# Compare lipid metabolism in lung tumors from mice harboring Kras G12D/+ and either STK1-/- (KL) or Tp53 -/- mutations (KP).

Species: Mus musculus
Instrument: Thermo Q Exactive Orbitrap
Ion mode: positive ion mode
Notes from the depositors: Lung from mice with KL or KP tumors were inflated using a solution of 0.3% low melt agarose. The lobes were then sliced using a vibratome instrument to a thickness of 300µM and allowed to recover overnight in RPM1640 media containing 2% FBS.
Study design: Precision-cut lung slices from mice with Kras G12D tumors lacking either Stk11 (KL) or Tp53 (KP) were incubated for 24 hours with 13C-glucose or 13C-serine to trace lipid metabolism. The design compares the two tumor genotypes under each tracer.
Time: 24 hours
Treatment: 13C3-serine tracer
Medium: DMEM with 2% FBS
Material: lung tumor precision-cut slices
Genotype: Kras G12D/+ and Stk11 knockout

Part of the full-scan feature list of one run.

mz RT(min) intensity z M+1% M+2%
253.216 5.73 2.5e6 1 19 -
327.232 5.73 2.0e6 1 24 -
288.253 5.73 1.7e6 1 16 -
294.206 5.73 9.6e5 1 19 -
514.395 5.74 2.1e6 1 25 4
388.305 5.74 1.1e6 1 21 -
440.277 5.75 4.1e6 1 21 -
285.221 5.77 7.6e5 1 19 -
303.232 5.79 7.2e6 1 22 2
343.225 5.79 3.2e6 1 25 2
470.369 5.80 2.1e6 1 24 4
285.242 5.81 1.3e6 1 17 -
327.078 5.81 1.3e6 1 18 -
279.195 5.83 8.4e5 - - -
253.214 5.84 2.2e6 1 15 -
355.152 5.84 2.2e6 1 15 -
328.215 5.84 1.9e6 1 15 7
426.342 5.84 1.9e6 1 21 6
323.267 5.85 2.3e6 1 18 -
528.410 5.87 8.1e5 1 28 -
370.295 5.88 1.4e6 1 21 -
748.541 5.88 1.3e6 1 22 -
291.195 5.89 7.3e6 1 19 1
331.188 5.89 2.1e6 1 18 -
382.316 5.89 1.5e6 1 14 -
616.177 5.89 1.5e6 1 36 -
644.494 5.89 9.3e5 1 34 -
430.888 5.90 2.6e6 1 10 79
329.268 5.90 1.4e6 1 18 -
428.891 5.90 1.3e6 1 9 -
680.425 5.90 9.4e5 1 32 -
434.882 5.90 9.0e5 1 10 21
321.240 5.90 8.1e5 - - -
600.468 5.91 1.9e6 1 32 -
305.247 5.91 1.1e6 1 21 -
341.305 5.91 9.5e5 - - -
355.215 5.92 7.2e6 1 16 4
292.284 5.92 4.8e6 1 16 -
377.197 5.92 4.1e6 1 15 4
556.442 5.92 3.7e6 1 30 5
704.515 5.92 2.5e6 1 38 7
297.240 5.92 2.5e6 1 13 -
399.179 5.92 1.7e6 1 20 -
355.284 5.92 1.6e6 1 22 -
636.398 5.92 1.3e6 1 32 7
484.384 5.92 9.9e5 1 24 -
304.300 5.93 9.0e6 1 21 -
285.290 5.93 7.7e6 1 18 -
512.416 5.93 5.9e6 1 29 5
372.241 5.93 2.1e6 1 14 6
439.245 5.93 1.5e6 1 19 -
457.256 5.93 1.2e6 1 21 -
406.316 5.93 9.7e5 1 21 -
479.238 5.93 8.5e5 1 22 -
548.346 5.94 3.2e6 1 26 5
592.372 5.94 1.8e6 1 29 -
468.389 5.94 9.2e6 1 27 3
421.223 5.94 6.2e6 1 20 4
443.205 5.94 1.5e6 1 18 -
473.345 5.94 1.4e6 1 22 -
480.271 5.94 7.7e5 1 23 -
504.320 5.95 8.6e6 1 23 4
363.310 5.95 6.3e6 1 21 5
465.249 5.95 3.6e6 1 21 4
660.489 5.95 3.1e6 1 36 9
429.318 5.95 2.8e6 1 22 -
399.241 5.95 1.6e6 1 17 -
385.292 5.95 1.4e6 1 21 -
407.336 5.95 1.3e6 1 21 -
341.266 5.95 1.2e6 1 19 -
440.358 5.95 9.3e5 1 25 -
443.267 5.95 8.4e5 1 18 -
524.297 5.95 7.4e5 1 24 -
321.263 5.96 1.2e6 1 18 -
311.258 5.98 4.1e6 1 18 2
553.277 6.00 9.6e5 1 24 -
616.463 6.01 3.6e6 1 31 7
437.374 6.01 1.6e6 1 29 5
343.154 6.01 9.7e5 1 21 -
365.136 6.01 7.8e5 1 24 -
277.237 6.01 1.7e6 1 16 -
269.247 6.02 1.7e6 1 18 -
396.332 6.02 8.3e5 1 15 -
299.258 6.03 1.3e6 1 21 -
274.274 6.04 2.0e6 1 16 -
288.253 6.04 1.8e6 1 17 -
335.165 6.04 1.6e6 1 17 -
357.147 6.04 1.2e6 1 17 -
496.267 6.04 1.2e6 1 30 -
490.293 6.05 8.5e6 1 28 4
466.293 6.05 4.1e6 1 26 3
572.437 6.05 4.0e6 1 28 7
512.275 6.05 8.6e5 1 21 -
528.411 6.10 4.2e6 1 30 5
505.254 6.10 2.3e6 1 24 -
465.261 6.11 3.7e6 1 21 3
483.272 6.11 3.5e6 1 24 3
307.263 6.11 1.9e6 1 22 -
447.251 6.11 1.6e6 1 25 -
304.290 6.11 1.3e6 1 17 -
309.242 6.12 1.1e6 1 20 -
597.304 6.12 1.1e6 - - -
546.308 6.14 2.8e6 1 25 5
564.319 6.14 1.1e6 1 28 -
586.301 6.14 7.6e5 1 29 -
484.384 6.15 4.3e6 1 25 6
489.298 6.16 3.9e6 1 21 3
291.253 6.17 8.3e5 1 16 -
355.224 6.19 2.0e6 1 18 -
331.263 6.20 1.5e6 1 20 -
354.231 6.20 8.2e5 1 17 44
417.336 6.21 5.9e6 1 30 4
440.358 6.21 4.8e6 1 21 4
421.232 6.21 3.3e6 1 17 2
289.154 6.21 2.2e6 1 13 -
299.162 6.21 1.3e6 1 11 -
531.269 6.22 2.3e6 1 24 -
533.336 6.22 1.1e6 1 25 -
491.277 6.22 1.1e6 - - -
337.273 6.22 8.6e6 1 22 2
509.287 6.22 3.1e6 1 24 -
361.222 6.23 5.6e6 1 19 2
361.273 6.23 3.9e6 1 27 -
597.303 6.23 2.9e6 1 27 5
383.204 6.23 1.5e6 1 19 -
259.154 6.23 1.2e6 1 14 -
579.269 6.23 1.1e6 1 33 -
498.285 6.23 1.1e6 - - -
335.125 6.23 1.0e6 1 20 -
579.292 6.24 4.4e6 1 26 6
385.273 6.24 4.0e6 1 23 3
643.285 6.24 2.7e6 1 32 -
667.285 6.24 2.3e6 1 31 8
476.303 6.24 2.2e6 1 23 4
313.143 6.24 2.1e6 1 27 -
304.289 6.24 1.2e6 1 22 -
619.285 6.24 1.1e6 1 31 -
627.292 6.25 7.1e6 1 32 6
621.303 6.25 5.7e6 1 29 7
645.303 6.25 3.8e6 1 33 6
458.292 6.25 2.4e6 1 22 -
440.282 6.25 1.0e6 1 29 -
522.282 6.26 1.7e6 1 40 9
525.292 6.26 8.2e5 1 20 -
546.282 6.27 5.0e6 1 36 10
549.292 6.27 1.5e6 1 29 -
718.530 6.27 1.2e6 1 44 12
492.308 6.28 9.4e6 1 25 3
396.332 6.28 4.2e6 1 18 -
573.292 6.28 2.2e6 1 27 5
279.159 6.29 7.7e6 1 17 -
301.141 6.29 3.8e6 1 16 -
570.282 6.29 3.4e6 1 45 15
506.264 6.29 9.6e5 1 27 -
379.305 6.29 9.3e5 - - -
273.185 6.30 3.5e6 1 19 -
385.306 6.30 8.7e5 1 23 -
674.504 6.31 2.3e6 1 35 8
339.289 6.31 1.7e6 1 22 -
573.303 6.32 1.3e6 1 23 -
555.292 6.32 8.2e5 1 31 -
596.355 6.33 9.7e5 1 29 -
480.308 6.34 1.1e6 - - -
335.279 6.35 3.2e6 1 19 -
352.305 6.35 2.1e6 1 19 -
509.287 6.35 9.4e6 1 26 5
491.277 6.35 8.4e6 1 26 4
539.277 6.35 6.9e6 1 29 5
557.287 6.35 6.2e6 1 31 5
515.276 6.35 4.1e6 1 26 5
473.266 6.35 3.1e6 1 25 3
531.269 6.35 3.1e6 1 29 -
579.269 6.35 2.7e6 1 31 6
555.269 6.35 1.3e6 1 30 -
521.266 6.35 8.7e5 1 29 -
630.478 6.36 3.6e6 1 32 7
533.287 6.36 3.5e6 1 26 5
741.646 6.36 1.3e6 1 42 11
610.371 6.36 1.3e6 1 32 8
426.261 6.37 1.1e6 1 26 -
393.308 6.38 7.1e6 1 21 4
349.180 6.38 8.3e5 1 17 -
430.375 6.39 1.4e6 - - -
355.284 6.39 7.8e5 1 23 -
374.289 6.41 5.2e6 1 18 2
339.253 6.41 7.9e5 1 27 -
263.200 6.41 7.7e5 1 16 -
586.452 6.42 4.8e6 1 29 6
420.310 6.42 1.5e6 1 28 -
542.324 6.42 3.4e6 1 24 5
507.268 6.42 1.8e6 1 21 -
308.279 6.42 1.0e6 1 14 -
291.253 6.43 3.4e6 1 17 -
485.287 6.43 2.6e6 1 27 25
467.278 6.43 1.2e6 - - -
449.265 6.43 7.9e5 1 32 -
629.308 6.43 7.6e5 1 29 -
416.337 6.44 3.7e6 1 22 -
734.569 6.44 8.0e5 1 47 -
506.264 6.45 3.1e6 - - -
